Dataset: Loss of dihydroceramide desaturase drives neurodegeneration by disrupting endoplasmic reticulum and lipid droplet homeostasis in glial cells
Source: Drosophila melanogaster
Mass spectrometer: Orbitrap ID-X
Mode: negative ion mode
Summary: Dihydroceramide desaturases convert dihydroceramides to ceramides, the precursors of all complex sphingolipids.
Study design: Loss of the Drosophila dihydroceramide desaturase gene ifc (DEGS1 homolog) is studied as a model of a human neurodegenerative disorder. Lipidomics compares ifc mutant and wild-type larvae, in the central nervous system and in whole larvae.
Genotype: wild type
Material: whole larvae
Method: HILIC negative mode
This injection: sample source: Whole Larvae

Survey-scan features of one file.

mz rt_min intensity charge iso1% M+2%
119.025 0.35 3.6e4 - - -
111.020 0.36 1.9e4 - - -
137.941 0.37 8.8e4 - - -
110.940 0.37 5.6e4 1 3 -
95.980 0.37 4.2e4 - - -
141.021 0.37 4.1e4 - - -
114.936 0.37 3.4e4 - - -
109.942 0.37 2.8e4 - - -
130.041 0.37 1.9e4 - - -
119.025 0.38 3.7e4 - - -
98.025 0.38 2.8e4 - - -
94.982 0.38 1.9e4 - - -
178.051 0.39 9.8e4 - - -
95.980 0.43 3.9e4 - - -
89.024 0.43 2.6e4 - - -
103.040 0.44 4.0e4 - - -
107.025 0.44 2.8e4 - - -
141.021 0.46 4.0e4 - - -
103.040 0.47 4.5e4 - - -
119.025 0.47 3.9e4 - - -
121.041 0.47 3.4e4 - - -
95.980 0.49 4.3e4 - - -
89.024 0.49 2.9e4 - - -
157.052 0.49 2.5e4 - - -
143.108 0.50 9.0e4 - - -
141.021 0.52 4.4e4 - - -
103.040 0.52 4.4e4 - - -
107.025 0.55 3.2e4 - - -
74.025 0.55 2.9e4 - - -
110.940 0.57 5.6e4 - - -
95.980 0.57 3.7e4 - - -
130.087 0.60 4.3e4 - - -
114.936 0.60 3.4e4 - - -
130.041 0.62 1.8e4 - - -
113.036 0.63 2.6e4 - - -
258.921 0.63 1.4e4 - - -
172.958 0.65 2.1e4 - - -
110.940 0.66 5.3e4 - - -
130.087 0.67 4.4e4 - - -
113.036 0.67 2.5e4 - - -
159.031 0.69 2.3e4 - - -
130.041 0.70 1.9e4 - - -
89.024 0.71 3.0e4 - - -
119.025 0.72 4.3e4 - - -
166.054 0.73 1.1e5 - - -
97.041 0.73 7.3e4 1 5 -
114.056 0.73 5.8e4 - - -
92.025 0.73 5.6e4 - - -
107.025 0.74 4.1e4 1 6 -
153.023 0.74 2.5e4 - - -
276.932 0.74 1.2e4 - - -
566.348 0.75 1.2e5 2 64 -
579.357 0.75 7.2e4 2 73 -
141.021 0.75 6.2e4 - - -
110.940 0.75 6.1e4 - - -
119.025 0.75 5.0e4 - - -
90.010 0.75 5.0e4 - - -
897.490 0.75 4.5e4 1 43 -
157.052 0.75 3.9e4 - - -
332.174 0.75 3.5e4 2 60 -
684.456 0.75 2.8e4 - - -
671.448 0.75 2.6e4 2 94 -
923.508 0.75 2.4e4 1 48 -
325.166 0.75 2.3e4 - - -
592.365 0.75 2.2e4 1 61 -
132.020 0.75 1.9e4 - - -
87.009 0.75 1.8e4 - - -
105.046 0.75 1.5e4 - - -
578.851 0.75 1.3e4 - - -
91.030 0.75 1.3e5 - - -
553.342 0.75 1.0e5 2 55 -
116.025 0.75 6.1e4 - - -
121.041 0.75 5.0e4 - - -
155.002 0.75 4.4e4 - - -
113.036 0.75 4.0e4 - - -
871.478 0.75 3.1e4 1 53 -
130.041 0.75 3.1e4 - - -
186.114 0.75 3.1e4 - - -
134.047 0.75 3.1e4 - - -
697.462 0.75 2.5e4 2 116 -
102.056 0.75 2.3e4 - - -
134.895 0.75 2.2e4 - - -
685.461 0.75 2.0e4 - - -
710.472 0.75 1.8e4 2 110 -
142.041 0.75 1.8e4 - - -
133.041 0.75 1.7e4 - - -
101.024 0.75 1.6e4 - - -
101.061 0.75 1.6e4 - - -
87.045 0.75 1.5e4 - - -
132.057 0.75 1.3e4 - - -
122.036 0.75 1.3e4 - - -
154.026 0.75 1.3e4 - - -
581.369 0.75 1.2e4 - - -
137.941 0.76 9.7e4 - - -
112.052 0.76 9.0e4 - - -
92.025 0.76 6.1e4 - - -
138.031 0.76 3.1e4 - - -
109.942 0.76 2.7e4 - - -
118.051 0.76 2.7e4 - - -
158.036 0.76 1.8e4 - - -
169.098 0.76 1.8e4 - - -
109.041 0.76 1.7e4 - - -
135.971 0.76 1.6e4 - - -
85.030 0.76 1.5e4 - - -
76.970 0.77 1.2e5 - - -
462.257 0.77 1.1e5 2 42 -
99.020 0.77 8.2e4 - - -
95.980 0.77 5.5e4 - - -
74.025 0.77 4.6e4 - - -
114.936 0.77 3.9e4 - - -
89.024 0.77 3.8e4 - - -
111.020 0.77 3.6e4 - - -
116.934 0.77 2.3e4 - - -
181.052 0.77 1.8e4 - - -
592.362 0.77 1.6e4 - - -
124.040 0.77 1.6e4 - - -
123.902 0.77 1.6e4 - - -
134.061 0.77 1.6e4 - - -
578.348 0.77 1.6e4 - - -
565.842 0.77 1.2e4 - - -
83.025 0.78 1.4e5 - - -
88.040 0.78 1.1e5 - - -
566.349 0.78 6.7e4 - - -
103.040 0.78 6.2e4 - - -
98.025 0.78 4.3e4 - - -
82.030 0.78 3.1e4 - - -
611.400 0.78 2.2e4 - - -
136.052 0.78 2.1e4 - - -
460.241 0.78 1.9e4 - - -
132.929 0.78 1.9e4 - - -
249.083 0.78 1.7e4 - - -
118.041 0.78 2.2e4 - - -
179.054 0.78 1.9e4 - - -
139.938 0.78 1.6e4 - - -
653.299 0.78 1.5e4 - - -
144.111 0.78 1.3e4 - - -
136.943 0.79 1.1e5 - - -
691.455 0.79 9.3e4 - - -
351.220 0.79 7.3e4 1 19 88
321.210 0.79 5.6e4 - - -
473.282 0.79 5.3e4 1 34 -
381.231 0.79 5.1e4 - - -
305.215 0.79 4.7e4 - - -
553.343 0.79 4.3e4 - - -
555.336 0.79 4.2e4 1 36 -
741.473 0.79 3.7e4 - - -
435.958 0.79 2.6e4 - - -
337.184 0.79 2.4e4 - - -
135.045 0.79 2.1e4 - - -
463.265 0.79 2.0e4 - - -
381.246 0.79 1.7e4 - - -
469.284 0.79 1.5e4 - - -
171.068 0.79 1.3e4 - - -
417.210 0.79 1.3e4 - - -
309.174 0.80 1.8e5 1 18 -
747.517 0.80 1.4e5 1 54 15
771.519 0.80 1.3e5 1 53 -
720.490 0.80 1.2e5 1 34 -
291.200 0.80 1.2e5 1 18 -
337.205 0.80 1.1e5 1 17 -
769.504 0.80 8.1e4 - - -
327.290 0.80 6.0e4 - - -
323.189 0.80 5.9e4 - - -
249.078 0.80 5.6e4 - - -
255.088 0.80 5.2e4 - - -
251.133 0.80 4.9e4 - - -
130.931 0.80 4.1e4 - - -
397.226 0.80 3.8e4 - - -
330.211 0.80 3.4e4 - - -
319.231 0.80 2.5e4 - - -
441.253 0.80 2.3e4 - - -
328.195 0.80 2.2e4 - - -
187.098 0.80 2.2e4 - - -
395.247 0.80 2.2e4 - - -
183.011 0.80 1.9e4 - - -
277.184 0.81 1.2e5 - - -
241.072 0.81 9.6e4 2 35 -
353.200 0.81 8.2e4 - - -
782.499 0.81 7.5e4 1 52 -
112.986 0.81 4.4e4 - - -
374.270 0.81 3.9e4 - - -
120.057 0.81 2.8e4 - - -
239.068 0.81 8.9e4 - - -
773.535 0.81 6.2e4 - - -
367.231 0.81 5.2e4 - - -
272.232 0.81 4.0e4 - - -
106.041 0.81 2.9e4 - - -
244.138 0.82 7.5e4 - - -
129.092 0.82 5.9e4 - - -
202.090 0.83 1.1e5 - - -
221.155 0.83 8.4e4 - - -
780.475 0.83 7.7e4 - - -
760.512 0.83 4.6e4 - - -
195.139 0.83 1.0e5 - - -
278.221 0.83 9.2e4 - - -
205.649 0.83 7.7e4 - - -
298.238 0.83 5.9e4 - - -
309.280 0.83 4.2e4 - - -
267.233 0.84 1.8e5 - - -
294.179 0.84 1.5e5 - - -
408.275 0.84 1.4e5 - - -
829.489 0.84 1.1e5 1 63 -
339.326 0.84 8.2e4 - - -
209.095 0.84 7.7e4 - - -
241.181 0.85 1.8e5 - - -
236.105 0.85 1.2e5 - - -
202.096 0.85 1.1e5 - - -
239.129 0.85 9.6e4 - - -
353.244 0.85 7.1e4 - - -
759.502 0.86 1.9e5 - - -
311.295 0.86 1.7e5 - - -
187.134 0.86 1.0e5 - - -
202.011 0.86 1.4e5 - - -
299.259 0.86 1.3e5 - - -
237.186 0.86 1.3e5 - - -
725.497 0.86 9.2e4 - - -
89.025 0.86 6.5e4 - - -
202.061 0.87 1.9e5 - - -
271.228 0.87 1.8e5 - - -
169.124 0.87 7.5e4 - - -
243.197 0.87 6.1e4 - - -
201.658 0.87 5.7e4 - - -
370.259 0.88 1.7e5 - - -
201.991 0.88 1.6e5 - - -
697.465 0.88 1.5e5 1 46 -
88.557 0.88 9.1e4 - - -
202.090 0.88 1.9e5 - - -
695.450 0.88 1.4e5 1 52 -
102.056 0.88 1.2e5 - - -
294.207 0.88 1.1e5 - - -
290.117 0.88 9.0e4 - - -
88.558 0.88 8.9e4 - - -
178.051 0.89 2.0e5 - - -
186.041 0.89 1.9e5 - - -
268.119 0.89 1.8e5 - - -
717.483 0.89 1.3e5 - - -
336.218 0.89 1.2e5 - - -
334.213 0.89 1.2e5 - - -
159.103 0.89 1.0e5 - - -
295.215 0.89 8.3e4 - - -
142.051 0.89 6.4e4 - - -
282.135 0.89 6.0e4 - - -
281.200 0.90 8.3e4 - - -
310.239 0.90 7.3e4 - - -
181.160 0.90 1.5e5 - - -
215.165 0.90 9.5e4 - - -
309.231 0.90 7.6e4 - - -
669.434 0.91 1.4e5 1 64 -
312.182 0.91 1.3e5 - - -
182.046 0.91 9.8e4 - - -
270.208 0.91 9.7e4 - - -
243.172 0.91 6.1e4 - - -
330.134 0.92 1.0e5 - - -
327.201 0.92 1.0e5 - - -
155.108 0.92 5.6e4 - - -
227.129 0.92 4.2e4 - - -
112.986 0.93 1.5e5 - - -
310.166 0.93 4.1e4 - - -
111.020 0.93 3.3e4 - - -
93.010 0.94 1.9e5 - - -
171.103 0.94 1.0e5 - - -
130.087 0.94 9.7e4 - - -
188.101 0.94 8.8e4 - - -
225.180 0.94 8.1e4 - - -
137.941 0.94 7.1e4 - - -
141.092 0.94 6.5e4 - - -
172.143 0.94 5.1e4 - - -
520.269 0.94 3.7e4 - - -
106.041 0.94 3.7e4 - - -
231.160 0.94 3.2e4 - - -
229.145 0.94 3.2e4 - - -
242.176 0.95 1.4e5 - - -
317.126 0.95 1.2e5 2 34 -
229.156 0.95 8.8e4 - - -
494.254 0.95 6.0e4 - - -
207.012 0.95 3.7e4 - - -
225.182 0.95 8.7e4 - - -
197.107 0.95 6.1e4 - - -
201.150 0.95 4.0e4 - - -
183.103 0.96 4.3e4 - - -
543.258 0.96 4.1e4 1 35 -
541.244 0.96 1.9e4 - - -
297.153 0.96 1.9e4 - - -
129.092 0.97 1.8e5 - - -
173.082 0.97 6.8e4 - - -
738.509 0.97 6.5e4 - - -
138.031 0.97 3.5e4 - - -
118.041 0.97 1.4e4 - - -
202.108 0.98 1.6e5 - - -
131.071 0.98 1.4e5 - - -
157.087 0.98 8.8e4 - - -
171.012 0.98 8.1e4 - - -
196.099 0.98 4.0e4 - - -
201.114 0.98 3.0e4 - - -
189.113 0.98 2.7e4 - - -
370.223 0.98 2.4e4 - - -
285.126 0.98 3.0e4 - - -
159.030 0.98 2.3e4 - - -
738.510 0.99 9.0e4 - - -
172.098 0.99 5.4e4 - - -
236.093 0.99 3.8e4 - - -
199.098 0.99 3.6e4 - - -
230.140 0.99 2.3e4 - - -
716.525 1.00 1.6e5 1 38 17
742.541 1.00 1.5e5 - - -
135.045 1.00 5.9e4 - - -
543.260 1.00 4.6e4 - - -
185.118 1.00 4.5e4 - - -
570.278 1.00 4.3e4 - - -
710.479 1.00 3.9e4 - - -
658.447 1.00 3.5e4 - - -
684.462 1.00 2.8e4 1 46 -
79.391 1.00 1.6e4 - - -
630.415 1.00 1.6e4 - - -
688.493 1.00 2.0e5 1 48 13
740.525 1.00 1.5e5 1 55 -
567.427 1.00 1.4e5 1 39 -
660.462 1.00 1.2e5 1 41 16
632.431 1.00 5.9e4 - - -
95.980 1.00 5.6e4 - - -
121.041 1.00 3.7e4 - - -
96.978 1.00 3.1e4 - - -
176.613 1.00 3.0e4 - - -
157.052 1.00 2.9e4 - - -
655.421 1.00 2.0e4 - - -
92.022 1.00 1.3e4 - - -
525.417 1.01 1.1e5 1 35 -
173.118 1.01 9.4e4 - - -
697.292 1.01 8.6e4 1 43 -
550.412 1.01 6.9e4 1 26 -
527.433 1.01 6.1e4 1 28 -
551.397 1.01 5.1e4 1 35 -
739.512 1.01 4.6e4 - - -
215.140 1.01 1.9e4 - - -
541.412 1.01 1.7e4 - - -
499.402 1.01 1.6e4 - - -
91.022 1.02 1.9e5 - - -
115.040 1.02 1.9e5 - - -
313.078 1.02 1.8e5 - - -
297.047 1.02 7.9e4 - - -
202.063 1.02 7.4e4 - - -
202.090 1.02 7.2e4 - - -
569.442 1.02 6.1e4 1 55 -
185.082 1.02 6.0e4 - - -
536.506 1.02 5.2e4 - - -
225.193 1.02 4.7e4 - - -
553.413 1.02 3.9e4 - - -
585.509 1.02 3.8e4 1 45 -
583.495 1.02 3.8e4 - - -
113.036 1.02 3.5e4 - - -
265.120 1.02 3.4e4 - - -
314.078 1.02 3.3e4 - - -
316.187 1.02 3.2e4 - - -
373.045 1.02 3.0e4 - - -
95.025 1.02 2.9e4 - - -
552.429 1.02 2.8e4 - - -
74.991 1.02 2.6e4 - - -
130.041 1.02 2.0e4 - - -
159.066 1.02 1.9e4 - - -
315.075 1.02 1.8e4 - - -
534.417 1.02 1.7e4 - - -
129.031 1.02 1.7e4 - - -
133.041 1.02 1.6e4 - - -
555.427 1.02 1.6e4 - - -
425.306 1.02 1.4e4 - - -
233.155 1.03 8.0e4 - - -
143.071 1.03 7.9e4 - - -
141.021 1.03 5.0e4 - - -
243.160 1.03 3.7e4 - - -
169.087 1.03 3.3e4 - - -
118.051 1.03 3.1e4 - - -
275.104 1.03 2.9e4 - - -
143.035 1.03 2.0e4 - - -
150.056 1.03 1.7e4 - - -
167.108 1.03 1.7e4 - - -
557.480 1.03 1.6e4 - - -
114.020 1.03 1.4e4 - - -
687.481 1.03 9.0e4 - - -
393.277 1.03 4.6e4 - - -
372.275 1.03 3.8e4 - - -
311.296 1.03 3.7e4 - - -
70.816 1.03 2.6e4 - - -
508.475 1.03 2.4e4 - - -
357.214 1.03 2.3e4 - - -
416.022 1.03 1.8e4 - - -
356.280 1.03 1.6e4 - - -
171.067 1.03 1.6e4 - - -
678.298 1.03 1.6e4 - - -
555.463 1.03 1.6e4 - - -
371.066 1.03 1.5e4 - - -
534.491 1.03 1.4e4 - - -
297.243 1.04 8.8e4 - - -
257.240 1.04 7.6e4 - - -
293.151 1.04 5.9e4 - - -
220.065 1.04 5.9e4 - - -
403.307 1.04 5.5e4 - - -
443.247 1.04 3.0e4 - - -
395.243 1.04 2.6e4 - - -
218.986 1.04 2.4e4 - - -
695.314 1.04 2.0e4 - - -
